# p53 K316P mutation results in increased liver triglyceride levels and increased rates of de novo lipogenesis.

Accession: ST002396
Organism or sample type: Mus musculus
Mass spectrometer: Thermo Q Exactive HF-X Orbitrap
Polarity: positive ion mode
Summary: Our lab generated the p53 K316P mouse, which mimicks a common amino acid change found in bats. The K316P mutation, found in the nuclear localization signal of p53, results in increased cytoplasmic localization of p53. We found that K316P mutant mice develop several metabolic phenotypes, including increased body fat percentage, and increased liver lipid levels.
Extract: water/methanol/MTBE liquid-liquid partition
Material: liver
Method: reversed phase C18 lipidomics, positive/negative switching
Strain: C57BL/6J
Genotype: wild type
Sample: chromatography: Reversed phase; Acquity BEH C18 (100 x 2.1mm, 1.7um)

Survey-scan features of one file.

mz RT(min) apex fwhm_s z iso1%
748.5853 10.84 1.3e8 6 1 46
752.5590 10.84 1.0e8 6 1 54
1496.1063 10.84 6.8e7 5 1 83
1568.1645 10.84 4.1e7 6 1 88
774.6011 10.86 4.3e8 6 1 47
718.5743 10.86 7.4e7 6 1 42
733.6222 10.86 5.3e7 5 1 47
766.5365 10.86 5.1e7 9 1 42
822.6379 10.90 4.0e7 6 1 58
888.6484 10.90 3.5e7 6 1 58
746.6057 10.92 6.8e8 6 1 47
720.5907 10.92 4.3e8 6 1 47
796.6217 10.92 2.6e8 6 1 48
745.6215 10.92 8.5e7 6 - -
862.6329 10.94 1.1e9 6 1 54
794.5702 10.94 1.7e8 6 1 50
653.5509 10.94 8.3e7 6 1 50
1482.9062 10.94 3.5e7 6 1 86
800.6174 10.96 2.1e9 7 1 51
838.6328 10.96 8.4e8 7 1 54
770.5700 10.96 5.1e8 7 1 48
629.5510 10.96 3.4e8 7 1 45
1540.1315 10.96 7.4e7 7 1 83
822.5988 10.96 5.6e7 7 1 47
1570.1809 10.96 3.5e7 5 1 77
1601.2328 10.96 3.3e7 5 1 51
1456.8908 10.98 1.1e8 6 1 79
634.5411 10.98 8.3e7 7 1 45
617.5148 10.98 7.9e7 7 1 47
639.4966 10.98 7.0e7 8 1 45
766.6118 10.98 4.6e7 7 1 56
1478.8728 10.98 4.3e7 6 1 79
536.6136 10.98 3.8e7 6 1 43
660.5567 10.98 3.7e7 7 1 47
643.5301 10.98 3.7e7 7 1 45
782.5701 11.01 3.4e8 7 1 48
641.5509 11.01 1.4e8 7 1 47
778.5755 11.01 8.4e7 7 1 52
1522.1215 11.01 6.1e7 7 1 87
1552.1331 11.01 4.4e7 6 1 95
361.2740 11.01 3.5e7 8 1 23
752.5596 11.03 5.2e8 5 1 49
758.5700 11.03 1.3e8 30 1 48
1534.1226 11.03 5.0e7 5 1 99
1504.1126 11.03 5.0e7 5 1 97
774.5417 11.03 3.5e7 7 1 47
772.6218 11.05 1.6e8 7 1 48
856.6433 11.07 7.5e7 7 1 53
702.5435 11.07 4.1e7 7 1 42
615.4966 11.09 2.2e8 7 1 41
826.6328 11.09 1.5e8 7 1 53
865.6509 11.09 1.0e8 12 1 30
575.5039 11.12 4.8e8 8 1 38
610.5411 11.12 2.5e8 6 1 43
820.5859 11.12 1.4e8 5 1 49
641.5123 11.12 1.1e8 8 1 43
679.5666 11.12 5.2e7 6 1 57
838.6328 11.14 2.0e9 7 1 54
337.2739 11.14 3.2e8 6 1 22
601.5197 11.14 2.5e8 8 1 42
796.5855 11.14 2.1e8 7 1 47
313.2739 11.14 2.0e8 6 1 20
636.5569 11.14 1.8e8 5 1 44
339.2897 11.14 1.2e8 8 1 20
655.5665 11.14 1.2e8 7 1 51
619.5304 11.14 7.1e7 7 1 47
784.5829 11.14 6.4e7 17 1 47
860.6145 11.14 4.6e7 8 1 62
788.6172 11.16 6.1e9 8 1 50
762.6014 11.16 1.7e9 7 1 47
1550.2124 11.16 2.5e8 5 1 96
1626.2427 11.16 1.9e8 5 1 99
1600.2235 11.16 6.4e7 5 1 101
1584.1955 11.16 3.8e7 7 1 99
1524.2006 11.16 3.6e7 5 1 99
1576.2273 11.18 4.6e8 7 1 98
826.5730 11.18 3.4e7 8 1 47
1602.2401 11.20 1.1e8 9 1 96
833.6513 11.22 7.1e7 8 1 59
846.6374 11.22 4.3e7 7 1 54
1547.2539 11.22 3.3e7 7 1 96
811.6696 11.25 1.1e9 8 1 53
814.6327 11.27 3.6e9 7 1 51
759.6380 11.27 9.7e8 7 1 48
1628.2575 11.27 2.4e8 5 1 100
1573.2675 11.27 1.2e8 7 1 105
1599.2845 11.27 8.9e7 8 1 97
1625.3015 11.27 7.5e7 7 1 95
781.6208 11.27 5.5e7 8 1 50
785.6538 11.29 8.0e8 12 1 49
836.6145 11.29 1.3e8 9 1 54
807.6360 11.29 4.8e7 13 1 47
796.5856 11.33 4.2e8 7 1 50
655.5664 11.33 2.1e8 7 1 49
848.6535 11.33 8.5e7 7 1 55
570.5475 11.33 4.2e7 5 1 44
1592.1636 11.33 4.0e7 5 1 99
818.5680 11.33 3.9e7 7 1 49
1542.1483 11.33 3.5e7 5 1 103
746.5700 11.36 1.6e8 7 1 48
